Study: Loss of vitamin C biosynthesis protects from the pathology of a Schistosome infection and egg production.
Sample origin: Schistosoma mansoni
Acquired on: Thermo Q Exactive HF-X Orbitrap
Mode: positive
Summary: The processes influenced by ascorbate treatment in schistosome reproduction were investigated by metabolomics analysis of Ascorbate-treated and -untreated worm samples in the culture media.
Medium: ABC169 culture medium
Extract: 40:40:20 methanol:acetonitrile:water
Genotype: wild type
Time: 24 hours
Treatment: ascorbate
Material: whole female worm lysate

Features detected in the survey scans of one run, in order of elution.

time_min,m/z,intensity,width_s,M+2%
7.94,719.268,1.8e5,13,-
7.94,402.143,1.6e5,20,-
7.94,89.071,1.6e5,10,-
7.94,458.346,1.4e5,17,-
7.94,405.189,1.4e5,8,-
7.94,77.878,1.0e5,24,-
7.94,112.088,8.1e4,8,-
7.96,176.091,2.2e6,10,-
7.96,238.044,1.8e6,7,-
7.96,88.039,1.5e6,10,-
7.96,171.112,8.3e5,126,-
7.96,148.026,5.1e5,9,-
7.96,254.018,5.1e5,10,-
7.96,195.002,4.2e5,6,-
7.96,308.100,2.7e5,8,-
7.96,473.119,2.3e5,8,-
7.96,431.117,2.2e5,7,-
7.96,931.593,2.0e5,11,-
7.96,173.020,1.9e5,6,-
7.96,345.126,1.8e5,18,-
7.96,152.070,1.6e5,24,-
7.96,346.330,1.5e5,14,-
7.96,320.035,1.5e5,8,-
7.96,148.048,1.3e5,9,-
7.96,311.122,1.1e5,11,-
7.96,252.143,1.0e5,11,-
7.96,245.060,9.1e4,7,-
7.98,250.050,1.4e6,10,-
7.98,148.065,2.8e5,10,-
7.98,393.160,1.8e5,8,-
7.98,260.026,1.8e5,6,-
7.98,496.212,1.7e5,7,-
7.98,118.078,8.4e4,14,-
8.00,239.105,7.8e5,10,-
8.00,272.171,7.3e5,24,-
8.00,87.091,4.8e5,5,-
8.00,96.044,4.7e5,13,-
8.00,150.058,4.0e5,13,-
8.00,127.050,3.1e5,6,-
8.00,138.055,2.9e5,13,-
8.00,84.064,2.4e5,15,-
8.00,110.060,2.4e5,15,-
8.00,230.139,2.3e5,13,-
8.00,141.065,2.1e5,10,-
8.00,112.050,1.7e5,9,-
8.00,106.047,1.1e5,5,-
8.00,600.295,8.7e4,6,-
8.02,184.068,9.1e5,13,-
8.02,950.708,3.8e5,18,-
8.02,950.933,3.7e5,16,-
8.02,427.049,1.3e5,8,-
8.02,195.087,8.6e4,17,-
8.03,159.076,2.2e6,6,-
8.03,340.027,2.5e5,15,-
8.03,198.085,1.3e5,9,-
8.03,171.078,1.2e5,9,-
8.03,97.028,1.1e5,13,-
8.05,222.029,5.7e5,10,-
8.05,591.102,2.3e5,7,-
8.05,270.148,1.0e5,10,-
8.05,213.159,9.3e4,9,-
8.07,206.055,1.6e6,9,-
8.07,367.138,1.6e6,7,-
8.07,144.982,9.0e5,19,-
8.07,202.070,6.3e5,8,-
8.07,395.160,3.9e5,8,-
8.07,113.071,3.1e5,15,-
8.07,392.032,2.6e5,7,-
8.07,277.061,2.2e5,6,-
8.07,347.949,2.1e5,8,-
8.07,185.070,2.1e5,10,-
8.07,347.084,2.0e5,16,-
8.07,208.169,1.5e5,11,-
8.09,86.096,2.1e6,9,-
8.09,184.068,1.7e6,7,-
8.09,298.100,1.4e6,11,-
8.09,246.156,1.4e6,13,-
8.09,184.120,1.2e6,10,-
8.09,125.000,1.1e6,8,-
8.09,184.080,1.1e6,6,-
8.09,314.074,1.0e6,10,-
8.09,426.046,1.0e6,11,-
8.09,531.135,8.9e5,8,-
8.09,559.156,8.7e5,22,-
8.09,132.101,7.6e5,46,-
8.09,124.087,5.7e5,17,-
8.09,98.984,5.5e5,15,-
8.09,201.087,5.3e5,10,-
8.09,553.117,4.0e5,8,-
8.09,156.065,3.9e5,7,-
8.09,184.081,3.8e5,9,-
8.09,241.079,3.7e5,13,-
8.09,349.066,3.1e5,17,-
8.09,184.057,2.8e5,7,-
8.09,408.007,2.3e5,10,-
8.09,184.095,2.3e5,5,-
8.09,105.042,2.0e5,20,-
8.09,263.049,2.0e5,11,-
8.09,87.016,1.9e5,8,-
8.09,143.081,1.6e5,16,-
8.09,77.810,1.0e5,9,-
8.09,491.157,9.9e4,8,-
8.11,370.051,1.7e6,11,-
8.11,184.077,7.0e5,16,-
8.11,386.025,5.2e5,9,-
8.11,184.087,5.1e5,9,-
8.11,666.130,3.4e5,9,-
8.11,695.132,3.1e5,7,-
8.11,247.166,2.8e5,16,-
8.11,184.083,2.8e5,8,-
8.11,70.066,2.7e5,17,-
8.11,204.995,2.0e5,25,-
8.11,810.130,2.0e5,13,-
8.11,717.113,1.9e5,9,-
8.11,406.126,1.7e5,10,-
8.11,213.086,1.6e5,7,-
8.11,245.059,1.4e5,21,-
8.11,452.043,1.4e5,7,-
8.11,308.123,1.2e5,11,-
8.11,195.122,1.1e5,9,-
8.11,277.116,9.9e4,8,-
8.11,167.081,8.2e4,8,-
8.13,513.138,2.4e5,7,-
8.13,420.161,2.3e5,13,-
8.13,262.201,1.8e5,8,-
8.13,248.059,1.3e5,8,-
8.13,637.133,1.3e5,13,-
8.13,90.056,1.1e5,7,-
8.15,309.128,3.8e5,16,-
8.15,307.992,1.9e5,13,-
8.15,169.133,1.7e5,23,-
8.15,225.042,1.1e5,11,-
8.15,244.129,1.1e5,8,-
8.15,89.071,1.0e5,30,-
8.17,218.149,2.2e6,9,-
8.17,179.048,7.9e5,7,-
8.17,360.149,7.0e5,14,-
8.17,100.021,5.5e5,9,-
8.17,233.058,4.3e5,11,-
8.17,425.043,3.9e5,10,-
8.17,162.021,2.5e5,10,-
8.17,77.021,2.4e5,10,-
8.17,163.061,2.0e5,24,-
8.17,115.086,2.0e5,22,-
8.17,300.471,1.7e5,10,-
8.17,456.199,1.4e5,9,-
8.17,290.079,1.3e5,18,-
8.17,194.084,1.3e5,21,-
8.17,677.135,1.0e5,9,-
8.19,248.160,1.1e6,10,-
8.19,91.054,3.3e5,33,-
8.19,291.063,2.8e5,9,-
8.19,131.033,2.5e5,9,-
8.19,329.192,2.4e5,9,-
8.19,412.112,2.0e5,10,-
8.19,187.126,1.6e5,14,-
8.19,142.032,1.6e5,9,-
8.19,274.102,1.4e5,10,-
8.19,77.022,1.2e5,20,-
8.19,458.346,1.1e5,15,-
8.19,576.192,9.7e4,7,-
8.21,171.076,6.8e5,9,-
8.21,85.028,6.1e5,13,-
8.21,306.128,5.7e5,9,-
8.21,951.152,4.0e5,6,-
8.21,368.028,3.0e5,11,-
8.21,225.415,2.9e5,16,-
8.21,423.164,2.8e5,11,-
8.21,446.119,2.1e5,18,-
8.21,76.021,1.9e5,16,-
8.21,430.088,1.7e5,7,-
8.21,659.138,1.3e5,6,-
8.21,129.102,1.3e5,42,-
8.21,228.097,9.3e4,14,-
8.21,332.144,8.5e4,9,-
8.22,365.104,2.2e6,14,-
8.22,381.078,1.3e6,9,-
8.22,249.107,9.6e5,10,-
8.22,244.165,6.7e5,9,-
8.22,331.110,3.5e5,15,-
8.22,149.057,3.1e5,10,-
8.22,335.063,2.8e5,9,-
8.22,307.989,2.6e5,11,-
8.22,950.594,2.6e5,15,-
8.22,473.234,2.5e5,19,-
8.22,136.021,2.0e5,7,-
8.22,147.112,1.9e5,22,-
8.22,344.084,1.8e5,7,-
8.22,258.144,1.3e5,10,-
8.22,72.081,1.2e5,34,-
8.22,166.051,8.6e4,16,-
8.24,84.045,9.1e5,5,-
8.24,352.054,6.4e5,10,-
8.24,84.045,3.8e5,6,-
8.24,301.186,3.0e5,7,-
8.24,519.177,2.9e5,10,-
8.24,374.035,2.7e5,7,-
8.24,504.180,1.7e5,10,-
8.24,207.998,1.7e5,10,-
8.24,346.330,1.5e5,19,-
8.24,328.111,1.5e5,7,-
8.24,212.037,1.5e5,26,-
8.24,227.102,1.5e5,30,-
8.24,84.059,1.3e5,6,-
8.24,490.175,1.3e5,7,-
8.24,808.582,1.2e5,17,-
8.24,107.060,1.2e5,9,-
8.26,192.024,5.0e5,6,-
8.26,212.101,2.9e5,7,-
8.26,331.095,1.9e5,26,-
8.26,286.150,1.4e5,11,-
8.28,123.030,5.0e4,20,-
8.30,303.177,5.1e5,21,-
8.30,116.094,1.0e5,9,-
8.32,708.326,1.5e5,8,-
8.32,347.166,1.4e5,10,-
8.32,372.099,1.0e5,23,-
8.32,170.128,4.9e4,8,-
8.34,72.081,3.3e5,31,-
8.34,245.076,1.1e5,10,-
8.34,414.320,8.0e4,16,-
8.34,252.144,7.2e4,7,-
8.34,193.133,4.2e4,10,-
8.36,250.093,2.1e6,13,-
8.36,262.150,1.1e6,9,-
8.36,212.087,3.8e5,10,-
8.36,289.161,3.1e5,13,-
8.36,178.008,2.8e5,9,-
8.36,74.024,2.4e5,8,-
8.36,385.152,1.2e5,24,-
8.36,378.071,8.4e4,10,-
8.36,157.097,7.7e4,16,-
8.36,320.078,7.3e4,8,-
8.36,134.016,6.9e4,7,-
8.36,158.153,6.2e4,9,-
8.38,88.039,8.5e5,8,-
8.38,298.095,5.1e5,22,-
8.38,193.982,1.5e5,9,-
8.38,527.069,1.4e5,10,-
8.38,533.076,1.4e5,8,-
8.38,100.112,9.4e4,30,-
8.38,264.039,8.9e4,7,-
8.38,279.092,8.7e4,13,-
8.38,382.043,7.3e4,7,-
8.38,372.186,7.0e4,10,-
8.38,134.074,6.5e4,6,-
8.38,549.051,6.4e4,7,-
8.38,354.283,6.2e4,6,-
8.40,511.094,5.4e5,10,-
8.40,212.087,4.2e5,10,-
8.40,91.094,1.6e5,18,-
8.40,199.043,1.3e5,7,-
8.40,474.171,8.9e4,18,-
8.40,185.091,6.7e4,10,-
8.40,282.034,4.7e4,7,-
8.41,201.087,4.2e5,8,-
8.41,273.118,1.2e5,10,-
8.41,118.084,1.0e5,23,-
8.41,214.098,9.1e4,16,-
8.41,593.087,7.3e4,8,-
8.41,228.195,6.1e4,15,-
8.41,71.068,5.0e4,10,-
8.43,112.087,9.3e5,67,-
8.43,128.953,7.6e4,8,-
8.43,125.107,7.5e4,10,-
8.45,205.081,1.2e6,9,-
8.45,731.362,6.4e5,16,-
8.45,328.124,3.1e5,21,-
8.45,259.092,3.0e5,9,-
8.45,275.134,1.2e5,5,-
8.45,118.110,1.1e5,13,-
8.45,126.102,9.1e4,44,-
8.45,212.039,9.0e4,16,-
8.45,202.107,8.2e4,17,-
8.45,89.079,5.8e4,17,-
8.45,293.083,5.0e4,8,-
8.47,212.099,2.6e5,23,-
8.47,235.147,8.4e4,18,-
8.47,144.927,5.3e4,7,-
8.49,263.012,3.2e5,11,-
8.49,372.070,2.2e5,9,-
8.49,212.101,1.2e5,7,-
8.51,331.044,7.0e5,10,-
8.51,261.155,5.7e5,10,-
8.51,156.073,1.6e5,6,-
8.51,227.063,1.5e5,15,-
8.51,82.052,1.2e5,24,-
8.51,762.275,9.0e4,8,-
8.51,167.089,6.9e4,15,-
8.51,178.058,6.7e4,8,-
8.53,84.044,1.3e6,40,-
8.53,275.170,1.1e6,9,-
8.53,278.986,1.7e5,13,-
8.53,156.041,1.6e5,25,-
8.53,225.416,1.0e5,9,-
8.53,156.963,9.5e4,8,-
8.53,118.089,7.6e4,14,-
8.53,760.583,7.2e4,7,-
8.53,213.123,6.5e4,18,-
8.53,178.122,5.8e4,15,-
8.53,128.081,4.4e4,15,-
8.55,219.097,2.3e6,7,-
8.55,315.079,9.8e5,8,-
8.55,234.144,9.4e5,19,-
8.55,285.118,7.2e5,9,-
8.55,170.092,6.9e5,64,-
8.55,271.103,4.8e5,15,-
8.55,284.171,3.4e5,13,-
8.55,231.097,3.2e5,7,-
8.55,241.079,3.0e5,6,-
8.55,271.089,2.6e5,7,-
8.55,257.053,2.3e5,5,-
8.55,312.176,1.6e5,14,-
8.55,376.170,1.6e5,11,-
8.55,730.235,1.3e5,15,-
8.55,226.179,1.3e5,70,-
8.55,401.149,1.2e5,24,-
8.55,742.352,1.2e5,13,-
8.55,950.705,1.2e5,7,-
8.55,118.064,1.1e5,9,-
8.55,336.139,9.8e4,8,-
8.55,405.198,9.7e4,19,-
8.55,414.126,9.7e4,21,-
8.55,78.956,9.2e4,16,-
8.55,111.044,8.1e4,11,-
8.55,421.172,7.4e4,17,-
8.57,249.107,1.2e6,7,-
8.57,81.045,2.3e5,9,-
8.57,347.228,2.2e5,10,-
8.57,157.073,2.0e5,11,-
8.57,252.048,1.8e5,15,-
8.57,243.026,1.8e5,13,-
8.57,358.135,1.6e5,6,-
8.57,293.097,1.4e5,13,-
8.57,212.089,1.3e5,8,-
8.57,398.152,1.0e5,19,-
8.57,284.052,9.9e4,5,-
8.57,366.186,5.7e4,9,-
8.59,290.145,1.4e6,8,-
8.59,390.104,1.4e5,6,-
8.59,319.124,1.1e5,10,-
8.59,587.191,6.8e4,7,-
8.59,329.156,5.8e4,7,-
8.61,260.052,6.9e5,9,-
8.61,391.100,6.8e5,8,-
8.61,407.074,4.9e5,8,-
8.61,319.160,3.9e5,9,-
8.61,279.154,2.1e5,10,-
8.61,282.034,2.0e5,9,-
8.61,105.042,1.8e5,15,-
8.61,324.044,1.7e5,8,-
8.61,245.076,1.5e5,11,-
8.61,409.111,1.3e5,7,-
8.61,320.064,1.0e5,9,-
8.61,213.047,9.9e4,9,-
8.61,173.020,8.4e4,25,-
8.61,472.155,8.4e4,11,-
8.61,307.025,7.7e4,8,-
8.61,131.053,7.1e4,7,-
8.61,309.126,5.1e4,17,-
8.63,219.026,2.5e6,8,6
8.63,383.115,1.7e6,8,7
8.63,304.160,1.3e6,14,-
8.63,191.066,5.7e5,9,-
8.63,277.138,4.4e5,7,-
8.63,527.156,3.9e5,14,-
8.63,79.990,3.2e5,14,-
8.63,310.112,2.7e5,8,-
8.63,198.097,2.4e5,14,-
8.63,93.045,2.4e5,15,-
8.63,251.054,2.0e5,15,-
8.63,543.130,1.8e5,13,-
8.63,292.102,1.7e5,9,-
8.63,263.060,1.6e5,10,-
8.63,341.105,1.6e5,10,-
8.63,406.078,1.5e5,6,-
8.63,209.058,1.2e5,21,-
8.63,888.319,1.2e5,10,-
8.63,261.087,1.2e5,15,-
8.63,385.145,1.1e5,8,-
8.63,888.443,8.5e4,16,-
8.63,218.124,8.4e4,10,-
8.63,107.060,5.5e4,16,-
8.63,403.179,5.1e4,13,-
8.63,77.880,4.4e4,10,-
8.63,169.058,4.2e4,9,-
8.64,262.139,2.5e6,8,-
8.64,235.092,2.0e6,8,-
8.64,84.081,4.4e5,16,-
8.64,257.074,3.3e5,9,-
8.64,522.201,1.8e5,18,-
8.64,357.080,1.1e5,10,-
8.64,263.106,1.1e5,8,-
8.64,473.225,1.1e5,7,-
8.64,273.047,1.1e5,8,-
8.64,277.061,1.0e5,14,-
8.64,418.203,9.9e4,8,-
8.64,140.081,8.0e4,8,-
8.64,187.107,7.5e4,9,-
8.64,878.938,6.3e4,14,-
